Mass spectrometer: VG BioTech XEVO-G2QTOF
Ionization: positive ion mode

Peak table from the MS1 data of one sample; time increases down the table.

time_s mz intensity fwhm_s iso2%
773 156.973 3.5e2 1 -
773 170.470 4.9e2 3 -
773 149.956 4.8e2 4 -
773 138.993 4.5e2 1 -
773 113.017 3.4e2 2 -
773 200.972 2.9e2 1 -
773 241.885 3.0e2 1 -
773 160.948 5.4e2 1 -
773 197.981 5.4e2 1 -
773 146.973 5.1e2 4 -
774 176.959 6.8e2 1 -
774 200.975 5.7e2 1 -
774 175.952 4.7e2 1 -
774 512.815 3.8e2 1 -
774 300.898 6.4e2 1 -
774 217.992 5.5e2 1 -
774 320.875 4.9e2 1 -
774 187.960 4.4e2 5 -
774 144.983 4.3e2 2 -
774 316.906 2.8e2 1 -
774 299.915 4.8e2 1 -
774 176.975 2.9e2 1 -
774 112.956 4.5e2 1 -
775 200.978 4.4e2 0 -
775 141.984 3.6e2 1 -
775 144.978 3.5e2 1 -
775 241.884 3.3e2 1 -
775 408.786 3.1e2 1 -
775 128.971 3.0e2 2 -
775 131.969 3.7e2 1 -
775 300.894 3.1e2 1 -
775 167.999 2.9e2 3 -
775 276.899 2.8e2 1 -
775 114.970 5.3e2 0 -
775 127.458 4.6e2 2 -
775 169.994 3.2e2 1 -
775 145.985 2.8e2 2 -
775 186.981 4.8e2 3 -
775 144.984 3.2e2 1 -
775 299.896 3.1e2 0 -
